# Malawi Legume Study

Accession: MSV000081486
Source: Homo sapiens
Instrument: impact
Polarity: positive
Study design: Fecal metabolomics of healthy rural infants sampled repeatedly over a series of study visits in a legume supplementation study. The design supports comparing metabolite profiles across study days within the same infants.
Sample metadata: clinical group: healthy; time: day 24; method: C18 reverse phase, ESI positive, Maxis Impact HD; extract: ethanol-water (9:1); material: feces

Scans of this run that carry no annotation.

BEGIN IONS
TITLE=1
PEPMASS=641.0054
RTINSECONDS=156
641.0114 100
602.0228 43
393.9687 20
617.7929 17
284.1958 16
582.0340 16
275.8127 16
559.0119 15
228.9709 14
259.0078 14
364.9109 14
367.6976 14
512.8072 14
349.9756 14
534.7496 14
542.0103 13
357.2342 13
517.9988 12
189.1328 11
191.9607 11
343.0818 11
371.9688 11
END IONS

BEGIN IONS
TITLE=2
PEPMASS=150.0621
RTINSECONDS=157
150.0644 100
99.0049 79
136.0225 51
144.9792 38
110.0047 34
131.9964 34
105.0320 31
116.9764 31
106.0367 25
128.0010 23
END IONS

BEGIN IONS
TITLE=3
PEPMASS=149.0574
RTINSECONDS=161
149.0596 100
105.0330 26
121.0281 10
135.9932 10
121.0668 6
104.0014 6
78.9865 5
130.0050 5
138.0468 5
132.0013 5
91.0525 4
END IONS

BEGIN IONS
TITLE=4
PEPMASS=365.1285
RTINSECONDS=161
111.0794 100
358.1083 88
244.1587 86
346.8531 81
253.1279 76
170.1065 74
144.0754 69
157.0899 67
238.0500 64
303.0291 62
132.0382 57
144.0461 57
360.0929 57
264.0157 52
322.8985 52
142.0190 50
177.9562 50
191.0694 48
296.0667 45
337.1747 45
201.0400 43
236.9577 43
END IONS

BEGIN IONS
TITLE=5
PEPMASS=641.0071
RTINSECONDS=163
641.0057 100
602.0240 17
459.9852 11
403.9737 8
604.0198 7
537.9397 7
266.9279 7
409.9347 6
597.8046 6
177.0620 6
388.0617 6
312.0046 6
217.0997 5
380.9980 5
600.3990 5
299.0677 5
469.9922 5
163.0620 5
603.1736 5
149.0567 5
246.9653 5
481.9757 5
END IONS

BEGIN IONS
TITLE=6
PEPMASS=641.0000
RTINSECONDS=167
641.0033 100
602.0239 49
581.9953 20
603.0267 18
494.9532 17
289.9397 16
297.1185 16
637.9704 15
268.9710 14
116.0718 14
470.2423 14
539.9711 13
276.8993 13
365.0546 13
455.9846 13
638.9703 13
187.0659 11
251.1312 11
217.0838 11
397.0210 11
197.1302 10
338.1099 10
END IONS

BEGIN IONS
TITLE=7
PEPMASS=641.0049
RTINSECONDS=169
641.0089 100
602.0198 53
639.2756 20
368.9749 16
278.0961 14
323.3831 14
279.9829 14
582.0286 14
220.9757 13
389.9833 13
621.2631 13
349.8411 13
603.8932 13
639.2148 13
248.9048 12
356.1655 12
562.0163 12
479.1412 12
455.9824 11
117.0760 11
212.9151 11
290.9225 11
END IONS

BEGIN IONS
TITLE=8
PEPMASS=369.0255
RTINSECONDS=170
350.0076 100
367.2130 89
339.2234 80
338.9991 62
217.0925 59
265.9411 50
147.1194 49
177.0666 45
367.1564 44
329.6930 41
358.0012 41
288.9466 40
191.0204 38
267.1836 38
349.9487 38
340.1530 36
199.1477 34
125.9925 33
337.9964 33
352.9224 33
357.2193 33
93.0314 31
END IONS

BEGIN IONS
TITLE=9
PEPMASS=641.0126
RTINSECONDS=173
602.0150 100
603.0273 41
300.0677 40
331.0706 37
361.9813 37
465.1304 37
569.0531 37
353.9533 34
491.9867 34
138.9854 32
448.2181 32
217.0329 31
355.0670 29
639.1671 29
438.9498 28
581.9642 28
248.8957 27
484.7924 27
615.9156 27
330.9554 26
426.0542 26
600.0213 26
END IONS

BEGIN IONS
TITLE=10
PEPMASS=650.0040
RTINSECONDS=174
337.1071 100
338.1177 14
603.0294 12
253.9337 9
514.5632 8
573.6976 8
155.0363 8
491.9749 8
241.9419 7
287.1282 7
313.0134 7
423.1536 7
589.5560 7
263.9903 7
384.1946 7
460.6823 7
154.0192 7
226.0820 7
547.5408 7
591.1938 7
629.1937 6
221.1239 6
END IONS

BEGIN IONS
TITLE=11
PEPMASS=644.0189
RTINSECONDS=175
644.0096 100
641.0083 16
641.5058 14
602.0294 12
538.0012 4
640.9444 4
351.2041 3
522.0034 3
393.9714 3
434.8078 3
240.0900 3
385.1139 3
429.8793 3
486.9382 3
540.0112 3
623.0133 3
221.0824 3
541.9907 3
594.0446 3
603.0220 3
309.9474 3
395.9190 3
END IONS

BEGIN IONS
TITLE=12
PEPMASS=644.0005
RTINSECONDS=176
641.0027 100
602.0193 91
582.0131 23
628.0614 19
214.9537 18
583.0320 18
444.1358 17
447.9475 17
641.4656 17
346.9953 16
271.0823 16
304.0974 16
537.2166 16
611.1207 16
641.4970 16
459.6526 15
339.1053 14
437.1554 14
317.0717 14
387.1113 14
437.9850 14
488.5590 14
END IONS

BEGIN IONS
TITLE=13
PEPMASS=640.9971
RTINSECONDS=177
640.9992 100
602.0239 70
393.9678 42
599.3251 41
286.0125 39
621.2385 38
152.0191 35
234.0835 33
428.9282 33
364.9142 32
621.9962 32
378.0795 31
578.9518 30
632.9370 30
228.9097 29
427.2430 29
455.9912 29
182.9519 28
268.9215 28
269.9320 27
580.2293 27
602.8137 27
END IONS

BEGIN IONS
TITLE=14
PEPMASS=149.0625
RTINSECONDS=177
149.0586 100
105.0332 19
132.0032 13
144.0459 7
90.9015 6
99.0018 5
106.0353 5
128.0368 5
117.0376 5
100.0070 4
134.9407 4
130.9609 4
END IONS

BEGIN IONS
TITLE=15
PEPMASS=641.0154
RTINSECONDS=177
641.0070 100
602.0235 67
582.0237 36
603.0309 28
517.9985 23
270.9163 20
324.8890 17
390.8866 16
306.0017 15
537.9752 15
185.0147 15
464.4950 14
571.5594 14
622.0334 14
265.9604 13
298.9905 13
340.2319 12
541.9937 12
542.9038 12
222.9752 11
130.0651 11
248.9610 11
END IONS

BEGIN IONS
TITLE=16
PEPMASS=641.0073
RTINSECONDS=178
641.0007 100
602.0137 66
337.1053 29
538.5151 25
216.1527 24
105.0333 23
330.9837 23
540.0115 21
521.9965 20
270.9133 20
568.6603 20
593.3016 20
621.2986 20
553.9447 19
595.9394 19
218.0694 18
269.9543 18
270.9617 18
373.9790 18
343.9701 18
449.7645 18
312.0096 17
END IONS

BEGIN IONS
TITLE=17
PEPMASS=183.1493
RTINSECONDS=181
156.1390 100
183.1464 78
159.9695 34
141.9587 19
136.9558 16
95.0153 13
113.9621 13
139.0934 12
118.0252 10
157.1456 10
159.0717 9
143.0926 9
100.1104 8
179.9529 8
97.9912 7
162.0066 7
155.0412 5
END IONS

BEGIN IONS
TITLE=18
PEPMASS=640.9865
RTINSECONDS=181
602.0229 100
268.8014 43
325.1737 34
522.5377 28
582.0079 28
538.0181 27
89.1076 25
287.9506 25
323.1375 25
214.9238 24
526.9564 24
550.9252 24
603.0194 24
630.9541 24
315.9799 22
375.1514 22
414.9939 22
510.9173 22
639.3832 22
306.9999 21
490.9442 21
299.0950 20
END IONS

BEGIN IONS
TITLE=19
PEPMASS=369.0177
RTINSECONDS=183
349.0000 100
309.1449 79
267.0786 71
350.0069 69
343.0470 57
308.0018 56
246.9217 54
330.7667 53
272.2343 51
329.0035 49
167.0419 46
367.1432 46
348.4242 41
190.0444 40
229.9168 40
346.2224 40
212.9140 39
191.9581 36
247.9316 36
274.9161 36
297.9911 36
310.1747 36
END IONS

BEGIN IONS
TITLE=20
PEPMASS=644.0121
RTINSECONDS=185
644.0093 100
641.0008 18
602.0161 12
641.5096 10
505.4904 3
622.0453 3
592.8083 3
597.5995 3
283.0753 3
453.1239 3
525.9119 2
455.8395 2
521.9935 2
548.3665 2
130.0184 2
363.9293 2
521.1513 2
540.7869 2
99.0695 2
367.0907 2
407.6675 2
416.0244 2
END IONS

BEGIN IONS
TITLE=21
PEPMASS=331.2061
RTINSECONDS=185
149.0581 100
265.0690 11
95.0495 8
288.9242 8
304.9095 8
136.0646 7
192.9199 7
272.9495 7
278.9164 7
174.0105 6
252.1076 6
312.1431 6
110.0710 5
253.1401 5
150.0636 5
248.0497 5
217.1577 5
221.0726 5
177.0209 4
221.0401 4
273.0571 4
293.0070 4
END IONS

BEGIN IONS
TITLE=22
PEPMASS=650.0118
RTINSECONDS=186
337.1041 100
338.1104 27
231.8972 14
110.0221 12
157.0881 12
268.1100 10
267.1582 9
275.9819 9
411.1639 9
205.0353 9
256.0899 9
215.9430 9
369.9272 9
601.2116 9
602.6430 9
392.9544 8
310.0744 8
520.1567 8
346.0732 7
365.0269 7
449.0322 7
512.9248 7
END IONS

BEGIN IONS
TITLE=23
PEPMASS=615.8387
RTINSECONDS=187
245.9355 100
274.9354 83
246.9236 78
247.9353 76
267.9375 74
540.0107 64
393.9698 56
244.9272 53
269.9364 50
287.9474 45
309.9521 45
351.9623 45
212.9174 39
311.9447 39
229.9250 39
285.9519 37
558.0234 36
185.9491 36
243.9389 32
289.9449 32
241.9436 31
254.9290 29
END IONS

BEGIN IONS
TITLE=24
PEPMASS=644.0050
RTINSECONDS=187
644.0106 100
641.0008 18
602.0281 12
603.0237 11
518.0079 6
642.0075 5
492.3770 5
450.1370 5
308.9556 4
605.0284 4
234.1067 4
287.0684 4
642.3909 4
601.9145 4
525.1802 4
207.1342 4
122.0259 4
125.9906 4
326.9929 4
355.9434 4
428.1136 4
168.9037 4
END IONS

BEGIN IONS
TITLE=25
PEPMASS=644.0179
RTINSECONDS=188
644.0096 100
641.0029 35
602.0189 10
399.3059 6
508.7164 6
641.7437 6
137.0767 6
438.0009 5
600.6140 5
641.4518 5
391.1588 5
299.0180 5
641.5045 5
189.9691 5
247.9296 5
276.8721 5
358.0780 4
417.8670 4
519.5268 4
87.0918 4
215.9784 4
455.9706 4
END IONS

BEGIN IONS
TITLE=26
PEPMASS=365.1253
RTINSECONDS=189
176.1541 100
261.1006 89
137.0026 78
176.0247 75
189.0627 75
283.0251 75
173.0761 67
212.1130 67
317.9879 67
359.9449 67
254.1083 64
331.1759 64
87.0545 61
238.0470 58
229.1229 53
230.8757 50
336.0702 50
339.2168 50
297.9759 47
359.9150 47
363.2275 47
201.1217 44
END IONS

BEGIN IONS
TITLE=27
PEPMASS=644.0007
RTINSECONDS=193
644.0097 100
641.0071 10
602.0204 6
641.5070 6
265.9482 4
603.0182 3
562.0230 3
518.0187 3
601.9279 3
327.1230 3
204.1075 3
478.4058 3
438.2076 3
526.5712 3
541.0091 3
247.9320 2
373.9666 2
272.0256 2
493.0576 2
639.2073 2
300.0338 2
337.1015 2
END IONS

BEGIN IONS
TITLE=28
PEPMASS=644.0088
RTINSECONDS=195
644.0115 100
641.0038 17
602.0139 9
641.5005 6
641.1908 4
612.7731 3
641.2264 3
466.0104 3
541.1105 3
533.6002 2
76.0742 2
252.9332 2
312.8541 2
544.0930 2
187.0388 2
581.3102 2
641.5555 2
194.9192 2
327.9636 2
456.2155 2
243.0614 2
301.1339 2
END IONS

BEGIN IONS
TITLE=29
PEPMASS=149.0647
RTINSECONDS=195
105.0354 100
131.0202 29
90.9785 28
122.0195 27
125.0400 22
89.0616 21
88.0143 19
END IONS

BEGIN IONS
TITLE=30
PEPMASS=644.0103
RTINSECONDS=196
644.0115 100
641.0051 18
602.0207 6
562.0137 5
642.0026 5
522.9844 5
459.9791 5
219.9673 5
247.9334 5
276.9181 4
180.1000 4
188.1287 4
641.4955 4
234.0309 4
541.0710 4
250.0374 4
348.2477 4
336.1103 3
163.0770 3
638.3033 3
525.1154 3
439.9795 3
END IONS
